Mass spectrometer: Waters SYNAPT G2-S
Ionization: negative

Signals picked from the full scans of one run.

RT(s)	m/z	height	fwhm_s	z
16	112.986	2.6e2	7	-
20	242.943	3.3e2	15	-
37	217.119	1.5e3	4	-
37	145.098	1.4e3	4	-
38	112.985	3.3e3	3	-
39	165.040	4.0e3	6	-
39	135.029	3.6e3	4	-
39	215.033	2.0e3	4	-
39	124.991	1.9e3	10	-
39	217.030	7.6e2	4	-
39	154.017	5.7e2	4	-
40	665.214	5.1e3	4	-
40	191.055	4.7e3	3	-
40	209.066	4.6e3	3	-
40	451.111	4.1e3	3	-
40	152.002	3.5e3	4	-
40	177.040	3.4e3	7	-
40	351.057	2.8e3	5	-
40	300.040	2.6e3	4	-
40	628.176	1.9e3	4	-
40	223.046	1.6e3	4	-
40	143.034	1.3e3	4	-
40	256.049	1.1e3	5	-
40	281.087	1.1e3	3	-
40	221.065	1.0e3	6	-
40	835.285	1.0e3	8	1
40	182.012	8.8e2	3	-
40	267.073	7.8e2	5	-
40	212.023	7.1e2	6	-
40	181.016	5.5e2	7	-
40	141.019	4.5e2	5	-
41	503.162	5.1e3	4	1
41	701.192	3.8e3	5	-
41	117.019	3.7e3	4	-
41	144.030	3.5e3	4	-
41	549.167	2.8e3	4	-
41	781.201	2.4e3	3	-
41	763.188	2.2e3	3	-
41	703.188	1.6e3	4	-
41	119.035	1.4e3	5	-
41	113.024	8.2e2	6	-
41	187.108	7.4e2	6	-
41	242.078	7.4e2	4	-
41	253.093	6.7e2	4	-
42	209.030	4.6e3	3	-
42	173.057	4.2e3	4	-
42	111.019	3.7e3	4	-
42	369.103	3.3e3	4	-
42	273.028	2.7e3	4	-
42	159.030	2.6e3	5	-
42	106.980	2.5e3	4	-
42	146.046	2.2e3	4	-
42	223.039	1.9e3	3	-
42	241.979	1.1e3	3	-
42	171.006	8.5e2	8	-
42	289.069	7.8e2	6	-
42	194.996	6.7e2	4	-
42	103.004	4.9e2	6	-
43	351.097	4.2e3	5	-
43	295.059	2.5e3	4	-
43	322.044	2.1e3	4	-
43	158.045	1.6e3	6	-
43	254.034	1.6e3	7	-
43	163.061	1.2e3	8	-
43	208.028	1.1e3	11	-
43	337.078	9.3e2	5	-
43	162.022	8.2e2	8	-
43	193.071	8.1e2	9	-
43	243.017	6.5e2	6	-
43	115.039	6.2e2	4	-
43	311.098	5.3e2	4	-
43	114.018	3.7e2	7	-
44	188.056	1.5e3	5	-
44	226.019	7.1e2	7	-
46	650.985	1.7e3	6	-
46	111.221	1.5e3	5	-
46	422.006	1.5e3	7	-
46	191.381	1.2e3	8	-
46	191.344	1.1e3	5	-
46	492.961	1.1e3	4	-
46	191.392	1.1e3	5	-
46	191.461	1.0e3	4	-
46	252.055	9.9e2	6	-
46	597.043	7.5e2	5	-
46	636.004	3.3e2	5	-
46	199.942	2.7e2	6	-
47	435.958	4.7e3	5	1
47	1181.347	4.3e3	4	-
47	235.040	2.0e3	6	-
47	111.247	1.4e3	5	-
47	111.235	1.0e3	5	-
47	191.353	9.4e2	7	-
47	191.427	7.8e2	6	-
47	191.416	7.5e2	5	-
47	191.320	7.1e2	5	-
47	191.399	6.8e2	7	-
47	473.914	6.7e2	5	-
47	326.943	6.3e2	6	-
47	619.033	5.5e2	7	-
47	849.021	3.5e2	6	-
48	111.255	1.1e3	6	-
48	152.986	8.5e2	6	-
48	191.335	8.3e2	7	-
48	613.020	7.4e2	3	-
48	245.030	7.2e2	6	-
48	111.230	5.4e2	7	-
48	864.997	4.5e2	6	-
48	111.197	4.5e2	6	-
48	426.069	3.3e2	10	-
49	695.191	1.2e3	3	1
49	391.034	1.2e3	6	-
49	495.078	9.0e2	5	-
49	505.047	8.9e2	4	-
49	430.041	5.5e2	6	-
50	428.044	4.6e3	4	-
50	127.040	2.2e3	5	-
50	103.040	2.0e3	4	-
50	271.057	1.5e3	5	-
50	251.077	1.1e3	4	-
51	424.049	5.3e3	5	-
51	257.114	5.0e3	4	-
51	156.030	2.4e3	3	-
51	347.040	1.6e3	4	-
51	290.088	1.4e3	4	-
51	112.040	1.2e3	4	-
51	195.051	1.0e3	4	-
51	267.109	8.0e2	4	-
51	278.089	7.4e2	3	-
51	200.056	6.9e2	7	-
51	436.091	3.7e2	7	-
52	473.046	4.9e3	4	-
52	662.215	3.4e3	4	-
52	111.020	3.1e3	3	-
52	210.044	2.8e3	8	-
52	297.119	2.7e3	4	-
52	187.072	2.6e3	5	-
52	327.072	2.5e3	6	1
52	408.060	2.3e3	3	-
52	256.094	2.0e3	4	-
52	130.050	1.8e3	5	-
52	174.040	1.7e3	6	-
52	173.056	1.7e3	5	-
52	224.023	1.5e3	4	-
52	690.209	1.5e3	5	-
52	145.025	1.4e3	4	-
52	359.047	1.2e3	5	-
52	397.004	1.1e3	5	-
52	158.045	1.1e3	5	-
52	155.046	8.0e2	5	-
52	127.051	6.2e2	4	-
52	339.014	5.1e2	5	-
52	125.072	2.9e2	6	-
53	346.056	5.1e3	5	1
53	124.040	4.0e3	4	-
53	211.001	3.9e3	4	-
53	388.038	3.9e3	5	-
53	389.109	2.8e3	4	1
53	329.087	2.6e3	4	-
53	113.024	2.1e3	6	-
53	412.093	2.0e3	3	-
53	131.034	1.4e3	4	-
53	249.056	1.3e3	4	-
53	263.022	1.2e3	3	-
53	313.114	1.2e3	4	-
53	367.034	1.1e3	9	-
53	476.108	1.0e3	6	-
53	110.024	7.3e2	4	-
53	132.066	6.5e2	3	-
53	142.051	5.8e2	5	-
53	301.058	5.3e2	7	-
53	236.023	5.3e2	5	-
53	283.006	5.1e2	7	-
53	335.065	4.7e2	12	-
54	287.041	4.4e3	5	-
54	226.083	2.4e3	5	-
54	477.124	2.3e3	7	-
54	160.061	2.3e3	7	-
54	145.014	2.2e3	5	-
54	206.049	2.0e3	3	-
54	218.013	1.9e3	5	-
54	141.019	1.8e3	6	-
54	165.019	1.5e3	7	-
54	133.050	1.5e3	5	-
54	268.049	1.5e3	7	-
54	279.018	8.3e2	5	-
54	248.023	4.8e2	6	-
54	169.014	4.0e2	6	-
55	244.976	1.7e3	5	-
55	252.019	1.5e3	11	-
55	187.025	1.4e3	7	-
55	227.023	1.3e3	4	-
55	551.162	1.3e3	6	-
55	251.003	6.1e2	5	-
55	172.061	6.0e2	7	-
55	128.070	5.8e2	5	-
55	266.033	4.6e2	10	-
55	213.005	3.1e2	6	-
57	369.007	3.5e3	4	-
57	358.027	3.3e3	7	-
57	347.026	3.2e3	4	-
57	281.027	2.5e3	7	-
57	108.045	1.3e3	7	-
58	387.018	3.4e3	5	-
58	421.002	3.1e3	6	-
58	338.049	2.2e3	5	-
58	402.993	1.4e3	5	-
58	373.039	8.1e2	6	-
58	417.036	7.7e2	9	-
58	542.055	6.0e2	3	-
58	206.977	5.0e2	10	-
59	245.012	3.0e3	3	-
59	219.992	1.9e3	8	-
59	173.093	1.7e3	10	-
59	343.028	1.6e3	5	-
59	368.059	1.3e3	7	-
59	216.099	1.1e3	7	-
59	477.089	9.7e2	6	-
59	284.938	7.4e2	9	-
59	222.044	6.6e2	8	-
59	131.083	6.4e2	9	-
59	206.997	5.1e2	12	-
59	336.038	5.0e2	11	-
59	435.077	4.0e2	5	-
59	400.010	4.0e2	7	-
59	325.113	3.4e2	8	-
60	611.044	4.1e3	4	-
60	419.119	2.6e3	4	1
60	689.087	2.6e3	4	-
60	219.008	2.4e3	3	-
60	418.110	2.1e3	4	-
60	322.894	1.5e3	9	-
60	250.040	1.1e3	4	-
60	184.986	6.0e2	5	-
60	305.051	5.1e2	6	-
61	144.066	4.1e3	4	-
61	243.062	3.3e3	3	-
61	470.094	3.1e3	4	-
61	102.056	2.8e3	4	-
61	151.040	2.4e3	3	-
61	622.175	1.8e3	4	-
61	141.019	1.7e3	7	-
61	179.021	1.0e3	5	-
61	100.077	9.2e2	5	-
61	615.226	8.1e2	4	-
61	246.062	7.1e2	3	-
61	299.136	6.9e2	4	-
61	340.067	3.7e2	8	-
61	348.123	3.5e2	7	-
61	350.107	3.5e2	10	-
62	455.086	4.2e3	3	1
62	524.112	4.2e3	3	-
62	142.051	3.7e3	4	-
62	173.082	3.6e3	3	-
62	472.150	3.6e3	3	1
62	233.012	3.3e3	4	-
62	100.040	2.9e3	3	-
62	360.101	2.5e3	3	-
62	187.072	2.3e3	5	-
62	133.050	1.4e3	4	-
62	186.040	1.4e3	5	-
62	306.920	1.4e3	10	-
62	293.033	1.2e3	5	-
62	177.040	1.2e3	4	-
62	181.012	1.0e3	4	-
62	383.119	9.8e2	4	-
62	205.984	6.1e2	7	-
62	343.123	3.5e2	5	-
63	189.040	4.7e3	5	-
63	180.066	4.5e3	4	-
63	381.050	4.3e3	6	-
63	382.138	1.9e3	4	-
63	324.075	1.5e3	5	-
63	364.126	1.4e3	4	-
63	163.039	5.6e2	5	-
63	237.008	5.1e2	6	-
63	559.038	3.3e2	9	-
63	297.022	2.8e2	13	-
64	160.061	2.5e3	3	-
64	201.088	2.5e3	4	-
64	231.098	1.9e3	3	-
64	279.071	1.8e3	5	-
64	168.981	1.7e3	7	-
64	307.024	1.5e3	6	-
64	329.052	1.2e3	6	-
64	303.083	1.1e3	7	-
64	283.009	6.6e2	4	-
64	138.019	6.0e2	10	-
64	150.969	4.9e2	4	-
65	351.119	4.0e3	4	-
65	354.084	1.7e3	4	-
65	131.035	1.4e3	5	-
65	296.117	9.9e2	9	-
65	389.034	4.3e2	8	-
66	257.078	2.5e3	10	-
66	225.136	2.3e3	4	-
66	234.992	2.1e3	5	-
66	418.111	1.8e3	9	-
66	310.096	1.7e3	7	-
66	396.054	1.5e3	7	-
66	253.039	1.2e3	6	-
66	555.073	1.2e3	5	-
66	236.059	1.0e3	7	-
66	207.014	8.6e2	8	-
66	327.132	6.8e2	10	-
66	193.035	6.4e2	12	-
66	273.001	3.7e2	7	-
66	498.117	3.1e2	8	-
68	344.040	2.7e3	5	-
68	190.966	2.4e3	5	-
68	173.987	2.3e3	5	-
68	217.976	2.3e3	5	-
68	295.103	1.9e3	6	-
68	145.014	1.5e3	7	-
68	272.041	1.5e3	5	-
68	257.028	1.3e3	5	-
68	225.052	1.2e3	5	-
68	128.071	1.0e3	6	-
68	135.029	1.0e3	7	-
68	286.104	9.5e2	7	-
68	206.048	8.4e2	5	-
68	188.986	8.4e2	5	-
68	771.327	5.8e2	5	-
68	314.098	5.0e2	14	-
68	312.071	4.2e2	7	-
68	504.174	3.5e2	6	-
69	142.051	5.0e3	5	-
69	257.060	2.6e3	3	-
69	100.040	2.5e3	5	-
69	286.003	2.4e3	5	1
69	357.085	2.1e3	4	-
69	300.073	1.9e3	6	-
69	325.011	1.8e3	5	-
69	424.049	1.3e3	6	-
69	280.086	1.2e3	6	-
69	165.056	1.1e3	4	-
69	232.083	1.0e3	6	-
69	319.064	9.4e2	7	-
69	305.053	8.7e2	5	-
69	314.019	4.3e2	11	-
69	246.098	3.4e2	9	-
70	206.997	3.9e3	3	-
70	130.051	2.5e3	6	-
70	265.092	2.0e3	3	-
70	217.035	1.9e3	6	-
70	204.087	1.6e3	3	-
70	602.242	1.2e3	5	-
70	222.044	1.1e3	4	-
70	262.038	9.6e2	8	-
70	155.035	9.3e2	7	-
70	199.024	8.8e2	7	-
70	127.040	6.0e2	6	-
70	247.082	5.9e2	4	-
70	344.110	3.2e2	5	-
71	200.056	5.1e3	4	1
71	159.030	4.6e3	8	-
71	115.040	2.0e3	8	-
71	283.089	1.3e3	4	1
71	335.044	1.0e3	4	-
71	497.115	1.0e3	4	-
71	197.045	8.8e2	4	-
71	179.035	8.7e2	5	-
71	234.044	6.8e2	5	-
71	486.185	3.5e2	5	-
71	196.985	3.3e2	6	-
71	240.019	2.6e2	6	-
72	402.995	5.1e3	3	-
72	218.067	5.0e3	4	-
72	493.084	3.7e3	4	1
72	329.051	3.1e3	4	-
72	170.046	2.6e3	4	-
72	227.104	2.1e3	5	-
72	272.078	1.8e3	4	-
72	301.103	1.5e3	5	-
72	187.024	1.4e3	6	-
72	156.066	1.3e3	5	-
72	254.067	1.3e3	4	-
72	279.017	7.7e2	4	-
72	331.012	7.7e2	4	-
72	304.103	7.7e2	11	-
72	126.056	7.3e2	4	-
72	226.036	5.8e2	5	-
72	629.056	4.9e2	8	-
72	341.110	4.5e2	9	-
72	248.025	4.4e2	7	-
72	367.028	3.5e2	7	-
72	120.012	3.4e2	8	-
72	290.087	2.7e2	13	-
72	141.019	2.5e2	4	-
73	319.067	5.0e3	4	-
73	289.056	5.0e3	4	-
73	170.082	1.8e3	4	-
73	412.986	1.8e3	4	-
73	223.109	1.7e3	4	-
73	622.189	1.6e3	3	-
73	261.055	9.2e2	3	-
73	271.005	8.8e2	5	-
73	499.072	5.1e2	5	-
73	363.095	4.6e2	6	-
73	166.021	2.8e2	5	-
74	162.023	4.9e3	7	1
